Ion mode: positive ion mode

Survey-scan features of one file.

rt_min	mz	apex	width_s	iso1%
17.21	718.710	3.3e1	5	-
17.21	575.403	2.6e1	3	-
17.21	544.479	2.5e1	12	-
17.21	557.468	2.0e1	10	-
17.21	741.884	1.6e1	8	-
17.21	748.764	1.5e1	7	-
17.22	524.511	4.8e1	5	-
17.22	229.144	4.1e1	2	-
17.22	561.509	3.5e1	6	-
17.22	471.323	2.8e1	6	-
17.22	689.675	2.8e1	3	-
17.22	742.720	2.1e1	2	-
17.22	112.088	1.3e1	9	-
17.23	690.684	5.6e1	7	59
17.23	531.391	4.8e1	6	-
17.23	625.650	3.9e1	6	-
17.23	670.616	3.6e1	4	-
17.23	659.615	3.6e1	4	-
17.23	422.342	3.1e1	8	-
17.23	528.547	2.6e1	5	-
17.23	685.651	2.2e1	7	-
17.23	721.747	2.0e1	8	-
17.23	526.536	5.0e1	15	-
17.23	413.267	4.9e1	9	-
17.23	524.522	4.7e1	4	-
17.23	522.493	4.6e1	8	-
17.23	649.637	4.4e1	8	-
17.23	589.549	4.4e1	15	-
17.23	651.664	3.4e1	3	-
17.23	629.576	2.8e1	4	-
17.23	585.516	2.6e1	8	-
17.23	427.299	2.4e1	5	-
17.23	630.752	1.3e1	3	-
17.24	602.563	5.9e1	11	-
17.24	656.619	4.2e1	4	-
17.24	599.535	2.8e1	5	-
17.24	707.690	2.5e1	7	-
17.25	362.924	5.1e1	6	-
17.25	546.492	4.5e1	9	-
17.25	401.938	3.9e1	18	-
17.25	665.666	3.9e1	9	-
17.25	215.124	3.8e1	23	-
17.25	597.613	3.4e1	13	-
17.25	612.549	3.2e1	5	-
17.25	498.504	2.6e1	9	-
17.25	773.795	1.6e1	5	-
17.25	741.695	1.5e1	4	-
17.26	690.690	5.5e1	13	-
17.26	469.925	4.4e1	12	-
17.26	631.598	4.1e1	14	-
17.26	146.980	3.6e1	6	-
17.26	601.534	3.6e1	6	-
17.26	718.723	3.5e1	5	-
17.26	537.919	2.0e1	6	-
17.27	548.516	5.4e1	25	-
17.27	355.278	3.9e1	8	-
17.27	712.660	2.8e1	5	-
17.27	186.148	2.1e1	24	-
17.27	492.452	1.8e1	3	-
17.27	438.399	1.2e1	4	-
17.28	656.604	4.5e1	6	-
17.28	619.596	4.3e1	4	-
17.28	698.656	3.7e1	10	-
17.28	498.901	3.5e1	11	-
17.28	639.659	3.5e1	13	-
17.28	229.140	3.4e1	4	-
17.28	587.519	3.1e1	13	-
17.28	558.491	2.6e1	4	-
17.28	692.695	4.9e1	6	-
17.28	560.513	4.7e1	14	-
17.28	422.350	2.7e1	4	-
17.28	625.546	2.7e1	4	-
17.28	715.682	2.2e1	5	-
17.28	705.806	1.9e1	5	-
17.28	507.459	1.9e1	5	-
17.28	495.472	1.6e1	3	-
17.29	540.546	5.8e1	41	-
17.29	399.316	4.7e1	11	-
17.29	645.605	3.8e1	14	-
17.29	611.625	3.5e1	19	-
17.29	653.663	3.1e1	4	-
17.29	355.286	2.7e1	7	-
17.29	197.980	2.6e1	6	-
17.29	673.879	1.8e1	9	-
17.29	977.783	1.3e1	5	-
17.30	672.639	5.9e1	9	-
17.30	574.529	4.7e1	5	-
17.30	487.360	4.5e1	9	-
17.30	586.536	3.8e1	4	-
17.30	215.122	2.9e1	3	-
17.30	693.720	2.7e1	4	-
17.30	484.480	2.4e1	11	-
17.30	719.728	2.0e1	8	-
17.30	527.534	1.9e1	5	-
17.30	478.437	1.6e1	7	-
17.30	727.683	1.6e1	3	-
17.30	170.099	1.2e1	3	-
17.31	129.988	5.0e1	55	-
17.31	704.688	4.4e1	4	-
17.31	716.691	3.7e1	3	-
17.31	545.486	2.2e1	7	-
17.31	365.887	2.0e1	4	-
17.31	637.416	1.6e1	11	-
17.31	124.088	1.4e1	6	-
17.32	609.618	5.4e1	5	-
17.32	553.550	4.0e1	22	-
17.32	635.619	3.8e1	4	-
17.32	643.593	3.1e1	10	-
17.32	542.549	2.5e1	3	-
17.32	731.712	2.2e1	4	-
17.33	666.693	4.9e1	7	-
17.33	613.538	3.0e1	8	-
17.33	673.629	2.5e1	4	-
17.33	511.492	2.3e1	6	-
17.33	665.521	1.9e1	4	-
17.33	359.243	1.5e1	6	-
17.33	468.459	1.2e1	5	-
17.34	637.634	5.6e1	10	-
17.34	600.543	5.1e1	27	-
17.34	623.624	4.7e1	5	-
17.34	539.534	3.3e1	6	-
17.34	569.574	2.9e1	10	-
17.34	655.592	2.3e1	4	-
17.34	816.581	1.8e1	5	-
17.34	722.743	1.5e1	8	-
17.34	909.784	1.4e1	6	-
17.34	462.859	1.4e1	4	-
17.34	362.930	4.9e1	7	-
17.34	686.655	4.2e1	8	-
17.34	718.706	3.6e1	8	-
17.34	500.513	2.3e1	2	-
17.34	517.436	1.9e1	10	-
17.35	654.620	4.9e1	5	-
17.35	522.502	4.8e1	8	-
17.35	530.834	2.1e1	6	-
17.35	509.477	1.7e1	6	-
17.35	170.095	1.4e1	8	-
17.35	809.852	1.2e1	4	-
17.35	149.932	1.2e1	7	-
17.36	593.582	4.8e1	4	-
17.36	589.541	4.1e1	17	-
17.36	680.702	3.7e1	4	68
17.36	714.691	3.6e1	4	-
17.36	326.879	2.6e1	9	-
17.36	570.490	2.5e1	10	-
17.36	626.674	2.5e1	3	-
17.37	496.485	2.7e1	3	-
17.37	558.491	2.5e1	8	-
17.37	146.984	2.5e1	8	-
17.37	1022.641	2.4e1	5	-
17.37	217.102	2.2e1	5	-
17.37	533.481	2.1e1	6	-
17.38	644.606	5.9e1	23	-
17.38	609.610	4.9e1	4	-
17.38	510.500	3.8e1	4	-
17.38	605.905	2.5e1	4	-
17.38	545.470	2.3e1	7	-
17.38	572.505	2.3e1	5	-
17.38	641.578	2.2e1	3	-
17.38	870.763	1.9e1	7	-
17.38	644.910	1.5e1	4	-
17.39	706.710	4.3e1	6	-
17.39	586.532	4.1e1	15	-
17.39	651.661	3.9e1	5	-
17.39	462.847	1.5e1	7	-
17.39	743.719	1.4e1	7	-
17.39	554.568	5.6e1	9	-
17.39	498.895	3.9e1	5	-
17.39	443.328	3.5e1	10	-
17.39	561.518	3.0e1	5	-
17.39	569.587	2.9e1	5	-
17.39	514.530	2.2e1	8	-
17.39	420.328	1.8e1	5	-
17.39	1023.681	1.6e1	4	-
17.39	136.021	1.4e1	6	-
17.40	690.675	5.8e1	10	-
17.40	605.571	5.0e1	9	-
17.40	649.642	3.9e1	4	-
17.40	570.600	2.8e1	6	-
17.40	730.702	2.5e1	4	-
17.40	506.467	2.4e1	4	-
17.40	667.597	1.9e1	5	-
17.40	508.934	1.9e1	7	-
17.41	656.615	5.0e1	9	-
17.41	581.580	4.6e1	10	-
17.41	700.676	3.8e1	7	-
17.41	421.334	3.3e1	6	-
17.41	629.575	3.1e1	5	-
17.41	497.485	1.7e1	3	-
17.41	422.325	1.4e1	4	-
17.41	257.142	1.2e1	9	-
17.42	607.592	6.0e1	8	-
17.42	510.508	3.8e1	6	-
17.42	584.615	2.9e1	11	-
17.42	482.465	2.2e1	7	-
17.42	773.789	1.9e1	7	-
17.42	470.472	1.8e1	8	-
17.42	259.151	1.7e1	6	-
17.43	631.592	4.3e1	7	-
17.43	684.647	4.1e1	17	-
17.43	670.629	3.7e1	10	-
17.43	634.875	2.7e1	18	-
17.43	501.867	1.3e1	8	-
17.44	595.598	5.6e1	7	-
17.44	574.530	5.6e1	23	-
17.44	588.550	5.3e1	5	-
17.44	129.990	5.0e1	7	-
17.44	522.494	4.8e1	7	-
17.44	567.568	4.7e1	16	-
17.44	615.554	4.0e1	16	-
17.44	413.273	3.9e1	6	-
17.44	668.616	3.7e1	5	-
17.44	601.546	3.6e1	9	-
17.44	659.627	3.1e1	6	-
17.44	722.425	1.5e1	5	-
17.44	669.731	1.5e1	4	-
17.44	669.608	1.4e1	5	-
17.45	624.644	5.7e1	4	-
17.45	560.518	5.4e1	10	-
17.45	635.631	4.8e1	23	-
17.45	621.616	4.8e1	20	-
17.45	546.502	3.4e1	8	-
17.45	605.897	2.6e1	5	-
17.45	547.503	2.6e1	6	-
17.45	665.548	2.3e1	4	-
17.45	494.463	2.2e1	4	-
17.45	519.464	2.1e1	22	-
17.45	838.839	1.8e1	2	-
17.45	740.696	1.5e1	4	-
17.45	609.616	4.9e1	6	-
17.45	563.524	4.4e1	5	-
17.45	614.560	4.3e1	14	-
17.45	559.510	2.3e1	5	-
17.45	518.459	2.0e1	5	-
17.46	536.514	5.7e1	10	-
17.46	647.638	3.9e1	6	-
17.46	598.621	3.2e1	5	-
17.46	712.663	3.1e1	5	52
17.46	533.472	2.2e1	4	-
17.46	685.649	1.8e1	4	-
17.46	170.100	1.2e1	4	-
17.47	229.141	4.1e1	17	-
17.47	549.519	3.5e1	11	-
17.47	569.587	3.4e1	8	-
17.47	700.665	3.4e1	5	-
17.47	566.889	3.3e1	7	-
17.47	532.474	3.1e1	4	-
17.47	217.110	2.0e1	5	-
17.47	745.734	1.2e1	5	-
17.48	688.672	4.8e1	4	-
17.48	512.515	4.5e1	14	-
17.48	706.698	4.1e1	7	-
17.48	686.652	4.0e1	6	69
17.48	487.362	2.7e1	5	-
17.48	542.556	2.6e1	9	-
17.48	584.510	1.9e1	5	-
17.48	583.505	1.6e1	4	-
17.48	124.086	1.4e1	4	-
17.48	772.777	1.4e1	5	-
17.48	909.780	1.4e1	5	-
17.49	638.655	5.9e1	3	-
17.49	548.512	5.5e1	17	-
17.49	524.511	5.3e1	9	-
17.49	642.593	5.1e1	4	-
17.49	565.551	4.8e1	17	-
17.49	304.972	3.8e1	14	-
17.49	597.613	3.7e1	6	-
17.49	673.889	2.3e1	8	-
17.49	575.411	1.7e1	6	-
17.50	690.688	6.0e1	7	-
17.50	602.564	5.5e1	15	-
17.50	649.639	4.4e1	8	-
17.50	628.572	4.4e1	13	-
17.50	600.547	3.8e1	5	-
17.50	611.630	3.6e1	7	-
17.50	653.673	3.5e1	6	-
17.50	627.573	2.5e1	5	-
17.50	102.092	1.9e1	18	-
17.50	331.206	1.5e1	6	-
17.50	524.518	5.3e1	18	-
17.50	614.565	4.7e1	6	-
17.50	560.516	4.1e1	5	-
17.50	522.506	3.4e1	4	-
17.50	675.662	3.0e1	4	-
17.50	558.502	3.0e1	17	-
17.50	537.910	2.8e1	19	-
17.50	570.596	2.7e1	10	-
17.50	683.648	1.7e1	4	-
17.50	304.301	1.4e1	7	-
17.51	676.672	5.4e1	7	-
17.51	273.167	5.4e1	9	-
17.51	591.561	4.9e1	26	-
17.51	553.553	4.3e1	15	-
17.51	555.570	3.6e1	4	-
17.51	541.545	3.0e1	5	-
17.51	703.684	2.7e1	11	-
17.51	625.545	2.5e1	5	-
17.51	544.477	2.1e1	7	-
17.51	722.409	2.1e1	11	-
17.51	518.472	2.1e1	4	-
17.51	705.822	1.5e1	3	-
17.51	454.439	1.2e1	3	-
17.52	1021.649	5.5e1	10	-
17.52	651.661	4.4e1	9	-
17.52	586.524	3.1e1	11	-
17.52	455.308	2.2e1	5	-
17.52	657.626	2.1e1	10	-
17.52	725.676	1.3e1	6	-
17.53	663.655	4.7e1	11	-
17.53	597.607	4.0e1	8	-
17.53	523.495	2.6e1	5	-
17.53	457.310	2.1e1	8	-
17.53	598.631	2.1e1	5	-
17.53	514.531	2.0e1	7	-
17.53	509.496	1.8e1	7	-
17.53	736.774	1.5e1	4	-
17.53	422.342	1.3e1	3	-
17.54	637.645	5.2e1	11	-
17.54	577.544	4.4e1	16	-
17.54	581.578	4.1e1	7	-
17.54	645.604	3.9e1	5	-
17.54	720.722	3.7e1	4	-
17.54	698.666	3.6e1	5	-
17.54	706.730	3.4e1	9	-
17.54	401.939	3.3e1	12	-
17.54	734.787	3.3e1	4	-
17.54	506.470	2.8e1	10	54
17.54	598.536	2.6e1	4	-
17.54	740.692	2.4e1	3	-
17.54	511.499	2.4e1	7	-
17.54	533.479	1.9e1	5	-
17.54	519.461	1.8e1	4	-
17.54	623.425	1.7e1	4	-
17.55	554.557	6.0e1	4	-
17.55	644.609	5.8e1	20	-
17.55	656.608	3.9e1	12	-
17.55	563.530	3.7e1	9	-
17.55	670.629	3.5e1	13	-
17.55	508.488	3.2e1	8	-
17.55	572.515	2.9e1	13	-
17.55	528.541	2.1e1	5	-
17.56	540.550	5.9e1	20	-
17.56	593.577	5.6e1	21	-
17.56	527.532	2.1e1	6	-
17.56	742.727	1.8e1	6	-
17.56	124.089	1.6e1	6	-
17.56	359.239	1.3e1	4	-
17.56	414.266	1.2e1	8	-
17.56	652.672	5.8e1	9	-
17.56	567.570	5.4e1	3	-
17.56	129.989	5.3e1	16	-
17.56	520.489	3.6e1	13	-
17.56	561.507	3.3e1	10	-
17.56	537.512	3.2e1	13	-
17.56	484.484	2.5e1	12	-
17.56	482.470	2.1e1	6	-
17.57	607.592	5.3e1	4	-
17.57	645.618	3.4e1	5	-
17.57	659.625	3.3e1	5	-
17.57	631.604	3.0e1	8	-
17.57	547.493	2.8e1	10	-
17.57	583.604	2.5e1	3	-
17.57	498.490	2.2e1	5	-
17.57	639.677	2.1e1	3	-
17.57	748.759	1.8e1	3	-
17.58	492.447	2.2e1	7	-
17.58	834.710	1.5e1	3	-
17.59	551.529	3.3e1	5	-
17.59	665.681	3.1e1	5	-
17.59	601.542	3.0e1	8	-
17.59	365.882	2.2e1	10	-
17.60	102.128	4.2e1	19	-
17.60	658.616	4.1e1	4	-
17.60	186.151	3.6e1	4	-
17.60	496.484	2.3e1	7	-
17.60	515.368	2.0e1	7	-
17.61	467.099	5.6e1	3	-
17.61	462.854	2.4e1	4	-
17.61	498.499	2.2e1	6	-
17.61	610.630	5.7e1	7	48
17.61	105.955	4.6e1	5	-
17.61	186.147	3.3e1	8	-
17.61	182.192	3.1e1	3	-
17.61	530.846	2.8e1	5	-
17.61	532.492	1.9e1	5	-
17.61	796.775	1.3e1	3	-
17.61	712.902	1.2e1	7	-
17.62	690.676	5.0e1	8	-
17.62	603.558	3.9e1	7	-
17.62	609.620	3.9e1	5	-
17.63	658.626	4.3e1	5	-
17.63	642.599	3.1e1	3	-
17.63	546.497	3.0e1	5	-
17.63	1210.722	2.3e1	2	-
17.63	535.497	2.2e1	5	-
17.63	637.832	1.7e1	4	-
17.63	592.803	1.6e1	6	-
17.64	616.571	4.8e1	6	-
17.64	621.615	3.6e1	3	-
17.64	977.778	3.1e1	12	-
